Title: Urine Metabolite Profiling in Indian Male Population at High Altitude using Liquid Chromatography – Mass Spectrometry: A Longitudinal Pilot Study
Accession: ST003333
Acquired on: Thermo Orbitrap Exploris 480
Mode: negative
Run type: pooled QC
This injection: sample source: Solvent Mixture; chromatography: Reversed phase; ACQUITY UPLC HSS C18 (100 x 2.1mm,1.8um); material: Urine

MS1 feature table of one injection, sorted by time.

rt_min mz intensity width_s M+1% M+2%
0.03 146.9382 9.4e6 6 - -
0.03 336.8575 5.1e6 3 - -
0.03 102.9486 4.8e6 6 - -
0.03 326.8288 2.8e6 3 6 24
0.10 164.8355 5.0e6 7 3 -
0.13 112.9854 3.6e6 6 - -
0.25 116.9283 2.6e6 10 - -
0.25 146.9382 2.2e6 6 - -
0.26 193.8149 1.6e6 6 - -
0.31 146.9383 1.9e6 7 - -
0.38 201.8013 3.6e6 20 3 -
0.39 119.0349 1.6e6 6 - -
0.43 126.0306 2.5e6 7 - -
0.43 128.0350 2.4e6 5 - -
0.44 193.8149 1.6e6 5 - -
0.52 205.8388 1.8e6 13 - -
0.54 162.8385 4.0e6 8 - -
0.54 201.8012 3.5e6 10 - -
0.56 160.8414 4.4e6 8 - -
0.57 126.0306 2.4e6 15 - -
0.57 128.0350 2.2e6 12 - -
0.60 125.8729 1.7e6 4 - -
0.62 130.9833 8.8e6 3 15 14
0.62 148.9493 3.1e6 6 13 48
0.62 278.9066 2.3e6 5 - -
0.62 252.9004 1.8e6 3 - -
0.64 262.9292 1.2e7 5 25 60
0.64 532.8729 5.2e6 5 - -
0.64 376.9090 2.4e6 4 37 77
0.64 614.8970 2.2e6 5 - -
0.64 744.8543 1.9e6 4 - -
0.64 392.8866 1.9e6 4 30 73
0.64 588.9003 1.7e6 4 - -
0.65 516.8953 1.4e7 5 43 43
0.65 500.9179 1.2e7 5 - -
0.65 501.9190 7.0e6 5 - -
0.65 502.9149 6.9e6 5 42 -
0.65 418.8931 4.5e6 4 - -
0.65 602.8806 3.0e6 4 - -
0.65 276.9529 2.2e6 4 - -
0.65 304.9129 2.2e6 5 - -
0.67 174.9555 1.4e7 6 4 -
0.67 114.9885 8.4e6 6 11 15
0.67 159.9788 5.6e6 6 14 -
0.67 146.9608 2.7e6 6 - -
0.67 540.9101 2.0e6 3 - -
0.67 472.8994 1.8e6 3 - -
0.70 164.9345 1.2e7 3 - -
0.72 186.9289 1.4e7 3 - -
0.72 238.9001 1.3e7 3 - -
0.72 216.9182 8.5e6 3 - -
0.72 164.9470 8.2e6 4 - -
0.72 260.8818 4.1e6 3 - -
0.72 164.9565 3.6e6 3 - -
0.72 276.8559 1.6e6 3 - -
0.74 154.9183 6.4e6 5 - -
0.74 296.8587 2.9e6 4 - -
0.74 176.9001 2.8e6 4 - -
0.74 312.8326 2.0e6 4 - -
0.74 244.8873 1.6e6 4 - -
0.75 234.8585 2.4e6 4 - -
0.75 236.8555 1.6e6 4 - -
0.77 108.9018 2.1e6 5 - -
0.77 234.8680 2.1e6 4 - -
0.79 187.0372 1.1e7 4 - -
0.79 154.0618 9.5e6 6 7 -
0.79 154.9278 7.6e6 7 - -
0.79 156.9248 2.7e6 6 - -
0.79 151.0605 2.4e6 5 - -
0.79 149.0084 2.1e6 5 - -
0.79 177.0393 1.7e6 5 - -
0.79 274.8862 1.6e6 6 - -
0.80 217.0477 1.1e7 5 - -
0.80 216.9276 6.1e6 5 - -
0.80 185.0216 5.3e6 6 - -
0.80 245.0424 4.8e6 5 - -
0.80 161.0449 4.6e6 3 - -
0.80 181.0711 3.8e6 49 - -
0.80 198.9172 3.6e6 5 - -
0.80 189.0343 3.4e6 7 - -
0.80 145.0615 3.4e6 5 - -
0.80 219.0447 3.3e6 6 - -
0.80 336.8862 2.7e6 4 - -
0.80 126.9047 2.5e6 4 - -
0.80 279.0519 2.5e6 4 - -
0.80 336.8768 2.4e6 7 - -
0.80 124.0071 2.3e6 6 - -
0.80 275.0529 2.2e6 5 - -
0.80 247.0396 1.9e6 5 - -
0.80 323.0781 1.9e6 4 - -
0.82 132.0299 1.3e7 5 - -
0.82 131.0347 9.2e6 5 - -
0.82 191.0554 9.0e6 4 - -
0.82 308.0976 8.6e6 6 12 -
0.82 193.0347 7.8e6 4 6 -
0.82 236.0225 7.4e6 4 - -
0.82 347.0737 5.8e6 5 - -
0.82 269.0536 5.0e6 5 - -
0.82 404.1030 5.0e6 4 - -
0.82 209.0295 4.9e6 5 - -
0.82 163.0242 4.5e6 3 - -
0.82 289.0685 4.4e6 5 - -
0.82 211.0274 4.4e6 5 - -
0.82 157.0362 4.2e6 6 - -
0.82 314.9042 3.5e6 5 - -
0.82 105.0191 3.5e6 7 - -
0.82 251.0511 3.5e6 5 - -
0.82 114.0195 3.5e6 8 - -
0.82 132.9460 3.4e6 8 - -
0.82 233.0770 3.4e6 5 - -
0.82 189.0874 2.8e6 4 - -
0.82 293.0675 2.5e6 4 - -
0.82 188.1034 2.4e6 4 - -
0.82 349.0708 2.0e6 4 - -
0.82 189.0511 2.0e6 4 - -
0.82 171.0405 2.0e6 5 - -
0.82 143.0458 1.7e6 4 - -
0.82 181.9465 1.7e6 4 - -
0.82 271.0506 1.6e6 4 - -
0.84 194.9458 1.2e7 4 - -
0.84 177.0398 1.1e7 6 7 -
0.84 290.0871 9.4e6 5 - -
0.84 258.0741 8.6e6 4 - -
0.84 176.9353 8.5e6 6 - -
0.84 439.0841 7.9e6 5 - -
0.84 196.0720 5.4e6 3 - -
0.84 201.0529 4.5e6 5 - -
0.84 259.0926 3.7e6 4 - -
0.84 185.0561 3.7e6 5 - -
0.84 292.9224 3.4e6 4 - -
0.84 203.0666 3.2e6 5 - -
0.84 110.0358 3.2e6 4 - -
0.84 176.0381 3.1e6 12 - -
0.84 203.1030 2.9e6 5 - -
0.84 260.0711 2.9e6 3 - -
0.84 326.0637 2.9e6 4 - -
0.84 213.0164 2.6e6 6 - -
0.84 267.0712 2.4e6 6 - -
0.84 396.1132 2.3e6 6 - -
0.84 222.0975 2.3e6 4 - -
0.84 113.0242 2.2e6 13 - -
0.84 207.0139 2.0e6 11 - -
0.84 409.0737 1.9e6 4 - -
0.84 388.0636 1.7e6 5 - -
0.84 143.0346 1.6e6 4 - -
0.85 129.0190 1.2e7 5 - -
0.85 199.0371 7.8e6 7 8 28
0.85 132.9962 7.8e6 5 - -
0.85 101.0242 6.1e6 6 - -
0.85 239.9997 6.1e6 4 - -
0.85 293.0536 5.8e6 3 - -
0.85 194.9362 5.2e6 11 - -
0.85 361.0893 5.2e6 7 - -
0.85 216.9180 4.5e6 10 - -
0.85 226.9956 3.6e6 4 - -
0.85 295.0506 2.3e6 3 - -
0.85 314.8948 2.2e6 5 - -
0.85 423.0892 2.1e6 4 - -
0.85 190.0351 1.7e6 5 - -
0.85 263.1027 1.7e6 57 - -
0.85 260.0878 1.6e6 5 - -
0.87 193.0232 1.2e7 5 - -
0.87 163.0242 9.8e6 5 - -
0.87 227.1029 7.6e6 4 - -
0.87 133.0139 6.8e6 4 - -
0.87 439.0746 5.4e6 7 17 -
0.87 193.0710 3.5e6 5 - -
0.87 183.0059 2.3e6 6 - -
0.87 234.0068 2.0e6 9 - -
0.87 247.0622 1.9e6 3 - -
0.88 144.0299 1.4e7 9 8 -
0.88 112.0514 8.2e6 15 - -
0.88 163.0606 7.7e6 4 - -
0.88 117.0191 5.8e6 12 - -
0.88 673.2287 3.9e6 8 25 -
0.88 539.1365 3.8e6 9 22 32
0.88 197.0215 3.4e6 7 - -
0.88 632.2023 3.1e6 7 - -
0.88 355.0440 2.8e6 4 - -
0.88 339.0918 2.6e6 7 - -
0.88 406.0645 2.4e6 6 - -
0.88 263.9785 2.0e6 4 - -
0.88 211.0005 2.0e6 8 - -
0.88 112.0402 1.9e6 6 - -
0.88 193.0169 1.7e6 9 - -
0.90 126.9047 1.1e7 6 - -
0.90 300.0384 1.1e7 8 - -
0.90 115.0035 7.9e6 5 - -
0.90 388.0541 6.7e6 5 - -
0.90 272.9913 6.1e6 4 - -
0.90 196.9226 5.9e6 6 - -
0.90 232.8825 5.1e6 9 - -
0.90 138.9703 5.1e6 4 - -
0.90 206.9598 4.7e6 4 - -
0.90 243.0171 4.6e6 6 - -
0.90 232.0930 4.2e6 7 - -
0.90 168.9806 3.8e6 6 - -
0.90 218.9044 3.8e6 9 - -
0.90 423.0800 3.5e6 4 - -
0.90 103.0035 3.5e6 6 - -
0.90 352.8313 2.6e6 4 - -
0.90 202.0350 2.6e6 4 - -
0.90 287.0510 2.3e6 8 - -
0.90 330.0603 2.3e6 5 - -
0.90 449.0225 2.2e6 5 - -
0.90 336.8671 2.2e6 7 - -
0.90 314.8851 1.9e6 6 - -
0.90 771.1957 1.7e6 6 - -
0.90 441.0191 1.7e6 4 - -
0.92 259.0562 1.3e7 5 - -
0.92 601.1267 1.2e7 5 23 -
0.92 190.0173 1.0e7 6 - -
0.92 252.0174 7.3e6 5 - -
0.92 336.8577 5.9e6 6 - -
0.92 110.9578 5.7e6 4 - -
0.92 314.8759 3.8e6 5 - -
0.92 155.0094 3.7e6 6 - -
0.92 139.0067 3.5e6 5 - -
0.92 700.1951 3.5e6 4 - -
0.92 165.0762 3.2e6 12 - -
0.92 136.9911 3.0e6 4 - -
0.92 152.9858 2.9e6 10 - -
0.92 270.9757 2.6e6 4 - -
0.92 281.0261 2.1e6 8 - -
0.92 721.0760 1.8e6 4 - -
0.92 167.0014 1.7e6 4 - -
0.93 178.0503 1.3e7 12 - -
0.93 367.0261 8.2e6 5 10 -
0.93 151.0607 6.0e6 10 - -
0.93 127.0034 5.1e6 5 - -
0.93 763.1791 3.9e6 5 31 -
0.93 111.0198 3.7e6 5 - -
0.93 238.9833 3.3e6 6 - -
0.93 207.0503 2.3e6 9 - -
0.93 292.9575 2.1e6 4 - -
0.93 192.0328 1.9e6 6 - -
0.93 134.8943 1.7e6 8 - -
0.93 165.0221 1.7e6 7 - -
0.95 187.0718 1.4e7 5 11 -
0.95 267.1089 9.2e6 5 10 -
0.95 365.0759 5.5e6 6 - -
0.95 363.0103 5.5e6 5 - -
0.95 158.0453 4.8e6 6 - -
0.95 411.0482 4.0e6 6 - -
0.95 155.0014 2.6e6 5 - -
0.95 262.0380 2.4e6 5 - -
0.95 248.0225 2.1e6 5 - -
0.95 363.1032 1.9e6 3 - -
0.95 313.0813 1.9e6 5 - -
0.96 153.0301 1.4e7 5 - -
0.96 281.0536 1.3e7 5 9 33
0.96 101.0243 1.3e7 6 4 -
0.96 188.0558 9.6e6 5 - -
0.96 341.0376 5.6e6 4 - -
0.96 487.1300 4.7e6 4 - -
0.96 208.9754 4.3e6 5 - -
0.96 343.0439 3.2e6 6 - -
0.96 139.0145 3.2e6 4 - -
0.96 261.0719 2.8e6 4 - -
0.96 291.0824 2.8e6 6 - -
0.96 254.0331 2.6e6 6 - -
0.96 321.9897 2.1e6 5 - -
0.96 204.0328 2.1e6 4 - -
0.96 215.1141 1.9e6 4 - -
0.96 279.0379 1.9e6 4 - -
0.98 166.0139 1.2e7 3 - -
0.98 197.0674 1.1e7 6 - -
0.98 245.0770 9.4e6 5 - -
0.98 124.0071 6.9e6 6 - -
0.98 235.0385 6.5e6 6 - -
0.98 146.0455 5.6e6 12 - -
0.98 175.0718 5.5e6 4 - -
0.98 152.9859 5.0e6 4 - -
0.98 343.9714 3.1e6 5 - -
0.98 132.0663 3.1e6 3 - -
0.98 201.1237 2.9e6 5 - -
0.98 187.1081 2.8e6 7 - -
0.98 340.0113 2.2e6 5 - -
1.00 178.0503 1.2e7 7 - -
1.00 122.0245 8.7e6 5 - -
1.00 453.0012 5.6e6 5 - -
1.00 434.0706 2.4e6 4 - -
1.00 474.9829 2.0e6 4 - -
1.01 288.9861 1.2e7 5 - -
1.01 421.0010 3.7e6 4 - -
1.01 430.9169 3.2e6 3 - -
1.01 326.9418 2.7e6 5 - -
1.01 339.0313 2.6e6 4 - -
1.03 130.9983 5.8e6 7 - -
1.03 220.9753 4.5e6 5 - -
1.03 226.3890 3.6e6 14 - -
1.03 523.0618 2.3e6 3 - -
1.03 137.0353 2.2e6 7 - -
1.05 433.0244 2.7e6 4 - -
1.05 392.0503 2.5e6 5 - -
1.06 433.0151 1.1e7 4 - -
1.06 503.0758 5.5e6 4 - -
1.06 168.0175 3.5e6 6 - -
1.06 236.9702 3.4e6 6 - -
1.06 623.0244 2.1e6 5 - -
1.06 457.0944 2.0e6 5 - -
1.06 601.0419 1.9e6 5 - -
1.08 381.0284 5.3e6 7 - -
1.08 124.0150 4.4e6 6 - -
1.08 289.0667 3.9e6 6 - -
1.08 165.0048 3.2e6 5 - -
1.08 271.0562 3.1e6 13 - -
1.08 336.0453 2.8e6 5 - -
1.08 120.9962 2.1e6 6 - -
1.09 178.0503 1.4e7 10 - -
1.09 286.9693 7.1e6 5 - -
1.09 173.0561 5.0e6 11 - -
1.09 203.9964 4.6e6 5 - -
1.09 357.0300 3.6e6 4 - -
1.09 335.0540 2.4e6 9 - -
1.09 565.0564 2.1e6 4 - -
1.09 202.0714 1.8e6 5 - -
1.09 454.9969 1.7e6 6 - -
1.11 224.9702 5.9e6 5 - -
1.11 177.0398 4.3e6 6 - -
1.11 248.0225 3.5e6 5 - -
1.11 142.0506 3.4e6 6 - -
1.11 344.1085 3.2e6 4 - -
1.11 442.0757 2.8e6 5 - -
1.11 339.0312 2.6e6 5 - -
1.11 204.0870 2.3e6 7 - -
1.11 204.0328 2.1e6 5 - -
1.11 180.0325 1.8e6 4 - -
1.11 217.0822 1.8e6 4 - -
1.11 115.0398 1.7e6 6 - -
1.13 138.0193 1.0e7 4 - -
1.13 116.0351 7.7e6 4 - -
1.13 166.0140 7.6e6 5 - -
1.13 159.0293 5.9e6 7 - -
1.13 278.0871 5.2e6 4 - -
1.13 317.0503 3.2e6 8 - -
1.13 135.0309 2.8e6 5 - -
1.13 204.0506 2.7e6 4 - -
1.13 384.0373 2.6e6 6 - -
1.13 300.0827 2.4e6 4 - -
1.13 398.0496 2.3e6 4 - -
1.13 217.0346 2.2e6 5 - -
1.13 188.1035 2.2e6 6 - -
1.13 276.0538 1.9e6 4 - -
1.13 337.0765 1.9e6 7 - -
1.13 436.9985 1.6e6 6 - -
1.14 188.0017 1.5e7 4 - -
1.14 216.9086 8.6e6 6 - -
1.14 323.0431 5.3e6 4 - -
1.14 478.0966 2.2e6 5 - -
1.14 232.8824 2.0e6 6 - -
1.14 189.9810 1.7e6 4 - -
1.16 180.0330 1.3e7 5 8 -
1.16 115.0034 9.3e6 4 - -
1.16 288.9861 7.0e6 7 - -
1.16 326.9418 2.5e6 8 - -
1.16 350.1079 2.3e6 7 - -
1.16 241.0015 1.6e6 11 - -
1.18 424.0474 1.1e7 5 15 7
1.18 220.9865 7.1e6 5 - -
1.18 421.0010 4.2e6 5 19 -
1.18 387.0337 3.7e6 6 - -
1.18 448.0750 2.1e6 7 - -
1.18 522.0145 1.9e6 5 - -
1.19 188.0559 9.1e6 6 - -
1.21 115.0034 1.2e7 4 - -
1.21 293.0326 1.1e7 5 11 -
1.21 240.0504 8.8e6 5 7 -
1.21 130.0506 5.5e6 7 - -
1.21 534.0692 4.0e6 5 - -
1.21 173.0925 3.8e6 5 - -
1.21 440.0100 3.7e6 6 18 -
1.21 467.0894 2.5e6 6 - -
1.21 641.1299 2.3e6 4 - -
1.21 226.3904 1.7e6 9 - -
1.21 537.9768 1.7e6 5 - -
1.22 238.0382 7.0e6 7 - -
1.22 210.0433 3.9e6 4 - -
1.22 220.9753 3.7e6 6 - -
1.22 472.0794 3.6e6 5 - -
1.22 102.0559 2.9e6 5 - -
1.22 190.9651 2.7e6 5 - -
1.22 178.9649 2.5e6 4 - -
1.22 145.0615 2.3e6 7 - -
1.22 221.0658 1.6e6 14 - -
1.24 268.9963 1.4e7 5 11 -
1.24 216.0981 8.4e6 6 9 -
1.24 192.9804 3.9e6 4 - -
1.24 173.0812 3.1e6 13 - -
1.24 278.0871 3.0e6 5 - -
1.24 137.0352 2.7e6 5 - -
1.24 236.9702 2.4e6 6 - -
1.24 342.0429 2.3e6 6 - -
1.24 374.1124 2.2e6 5 - -
1.24 172.0609 2.1e6 6 - -
1.24 265.0555 2.1e6 5 - -
1.24 164.0381 2.0e6 5 - -
1.26 178.0503 1.4e7 10 - -
1.26 151.0257 1.2e7 6 - -
1.26 303.0823 8.1e6 6 13 -
